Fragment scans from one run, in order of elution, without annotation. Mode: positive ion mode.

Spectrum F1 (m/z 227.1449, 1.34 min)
strong (>30%): 110.0703
medium (5-30%): 86.0962 93.0436 111.0728 156.0768
weak (<5%): 95.0588

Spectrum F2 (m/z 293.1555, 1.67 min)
strong (>30%): 84.0812 91.0536 119.0490 129.1000 136.0748
medium (5-30%): 107.0494 118.0642 120.0799 130.1029 137.0752 147.0426 188.0718 239.1420 240.1377

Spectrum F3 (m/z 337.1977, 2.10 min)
strong (>30%): 136.0750 137.0591 179.0705 196.0961
medium (5-30%): 115.0860 119.0476 138.0632 143.0824 149.0107 180.0756
weak (<5%): 147.0473 207.1157

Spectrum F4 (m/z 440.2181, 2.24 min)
strong (>30%): 120.0797
medium (5-30%): 112.0869 121.0842 172.0700 177.0992 197.1010 249.1050 294.1203 385.1913
weak (<5%): 103.0533 129.1001 172.1084 311.1462 368.1678

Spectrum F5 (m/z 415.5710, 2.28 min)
strong (>30%): 129.1010 136.0744
medium (5-30%): 84.0795 110.0715 130.1060 137.0755 171.1063 175.0919 175.1187 182.0843 207.1077 216.1349 244.1633 315.2010

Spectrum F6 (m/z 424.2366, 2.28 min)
strong (>30%): 129.1003 136.0747
medium (5-30%): 84.0432 84.0792 91.0535 110.0692 119.0473 137.0775 147.0406 169.1352 181.0940 239.1502 240.1349
weak (<5%): 239.1139

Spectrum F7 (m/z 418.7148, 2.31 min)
strong (>30%): 136.0745
medium (5-30%): 91.0532 119.0470 129.1006 137.0770 159.1103 171.1115 175.1175 187.1048 223.1076 251.1017 259.1406 356.1898 373.2168

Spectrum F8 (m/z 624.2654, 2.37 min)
strong (>30%): 136.0743 274.1377 622.0245
medium (5-30%): 137.0772 157.0958 159.0744 177.0854 185.0907 187.0700 275.1403 350.1333 437.1996 540.0017
weak (<5%): 256.1275

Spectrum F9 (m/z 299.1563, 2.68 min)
strong (>30%): 120.0783
medium (5-30%): 70.0639 103.0520 112.0843 121.0814 157.1054 287.1455
weak (<5%): 84.0427 115.0842 140.0789 166.0831 185.1003 228.0983 245.1244

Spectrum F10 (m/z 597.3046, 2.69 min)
strong (>30%): 597.3053
medium (5-30%): 120.0779 276.1301 277.1144 287.1462 304.1718 433.2126 450.2390 451.2420
weak (<5%): 245.1249 288.1492 294.1403 322.1825 416.1874

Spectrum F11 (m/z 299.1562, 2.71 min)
strong (>30%): 120.0781
medium (5-30%): 103.0521 112.0844 121.0813 157.1049 287.1453
weak (<5%): 70.0642 84.0426 98.0577 140.0784 166.0827 185.1001 228.0977 245.1248

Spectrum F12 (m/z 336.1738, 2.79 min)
strong (>30%): 110.0690 136.0725 275.1459 292.1720
medium (5-30%): 86.0941 112.0843 119.0459 123.0416 129.0997 157.1059 165.0508 182.0781 231.1192 233.1246

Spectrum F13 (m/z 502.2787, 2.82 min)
strong (>30%): 197.1250 215.1352 242.1457 243.1301
medium (5-30%): 84.0428 86.0945 101.0688 102.0528 129.0631 132.0990 240.0936 244.1333 260.1561 371.1864

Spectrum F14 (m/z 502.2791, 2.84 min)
strong (>30%): 86.0946 197.1248 215.1352 242.1456 243.1298
medium (5-30%): 84.0426 101.0687 102.0524 129.0627 132.0989 240.0930 244.1331 260.1561 371.1867

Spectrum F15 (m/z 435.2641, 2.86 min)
strong (>30%): 120.0785 129.0998 175.1163 253.1620 288.1973 305.1559 435.2647
medium (5-30%): 84.0789 86.0941 110.0694 185.0989 187.1047 289.1972 322.1813

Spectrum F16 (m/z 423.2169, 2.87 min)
strong (>30%): 136.0728
medium (5-30%): 119.0465 132.0992 137.0759 147.0411 181.0937 197.1249 242.1457 243.1305
weak (<5%): 91.0521 182.0966 202.0827 258.0716 292.1245

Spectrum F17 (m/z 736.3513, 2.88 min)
strong (>30%): 129.0990 200.0993 243.1041 258.1038 259.0886 276.1141 328.1555 355.1188 373.1287 390.1556 585.2884 586.2914
medium (5-30%): 399.1949 736.3511

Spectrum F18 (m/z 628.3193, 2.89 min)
strong (>30%): 228.1303 302.1295
medium (5-30%): 155.0785 200.1360 211.1032 229.1329 303.1324 327.1967 401.1959
weak (<5%): 70.0639 86.0945 183.1090 205.0779 628.3185

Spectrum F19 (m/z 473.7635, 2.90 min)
strong (>30%): 136.0727
medium (5-30%): 119.0467 129.0994 132.0995 137.0756 147.0418 169.1298 181.0938 197.1248 239.1464 240.1295 268.1609 292.1246 399.2534

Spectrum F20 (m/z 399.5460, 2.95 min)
strong (>30%): 84.0424 86.0943 110.0688 120.0777 129.0992 130.0470 217.1296
medium (5-30%): 70.0642 84.0787 131.1153 176.1148 226.1153 244.1248 245.1239

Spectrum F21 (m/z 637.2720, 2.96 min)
strong (>30%): 185.0889 217.0780 350.1653
medium (5-30%): 70.0636 141.0993 157.0939 169.0941 189.0836 253.1139 288.1143 312.1139 332.1548 351.1684 421.2010

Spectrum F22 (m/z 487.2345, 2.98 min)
strong (>30%): 136.0727
medium (5-30%): 119.0464 120.0773 129.0994 137.0759 147.0408 181.0938 182.0781 226.1142 239.1459 240.1303 292.1241 390.1598 407.1861

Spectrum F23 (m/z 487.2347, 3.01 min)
strong (>30%): 136.0728
medium (5-30%): 119.0465 120.0781 129.0991 137.0759 147.0411 181.0936 216.0936 226.1150 240.1303 244.0889 292.1242 390.1597 407.1854

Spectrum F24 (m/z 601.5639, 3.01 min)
strong (>30%): 129.0993 226.1508
medium (5-30%): 84.0786 130.1020 136.0720 157.0936 216.1297 217.1303 231.1190 266.1563 310.1717 315.1976 407.2208 471.2841

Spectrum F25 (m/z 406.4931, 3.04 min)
strong (>30%): 84.0789 120.0780 129.0997
medium (5-30%): 86.0943 110.0687 112.0842 132.0987 136.0732 188.0679 197.1611 216.0949 268.1363 355.1674 372.1925

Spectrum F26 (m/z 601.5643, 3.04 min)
strong (>30%): 129.0994 226.1513
medium (5-30%): 84.0790 110.0682 130.1017 136.0726 157.0940 216.1309 217.1314 227.1537 231.1207 266.1568 310.1710 407.2220

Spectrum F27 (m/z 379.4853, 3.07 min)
strong (>30%): 84.0425 84.0785 120.0785 129.0996 130.0472 136.0723 253.1608
medium (5-30%): 70.0634 86.0944 110.0680 115.0834 148.0567 225.1663 270.1887

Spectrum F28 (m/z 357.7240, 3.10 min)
strong (>30%): 86.0946 129.0996
medium (5-30%): 84.0788 130.1024 136.0737 141.1001 152.1407 166.0840 183.1095 197.1615 212.0871 224.1724 242.1828 252.1665

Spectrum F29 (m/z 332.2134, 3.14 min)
strong (>30%): 86.0949 132.0989 173.1256 219.1305
medium (5-30%): 120.0780 129.0992 130.0626 133.1020 142.0623 159.0886 170.0574 174.1283 183.1107 201.1201

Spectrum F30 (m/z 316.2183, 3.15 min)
strong (>30%): 86.0947 132.0996 146.0575 157.1308 188.0678
medium (5-30%): 132.0785 144.0783 159.0889 170.0564 185.1252 189.0686 203.1357 205.0937
weak (<5%): 130.0625

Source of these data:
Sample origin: Mus musculus
Instrument: impact
Preparation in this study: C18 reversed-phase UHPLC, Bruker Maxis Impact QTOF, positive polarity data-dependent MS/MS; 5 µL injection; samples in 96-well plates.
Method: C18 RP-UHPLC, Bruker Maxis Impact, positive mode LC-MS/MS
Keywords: GNPS, Metabolomics, mus musculus
Accession: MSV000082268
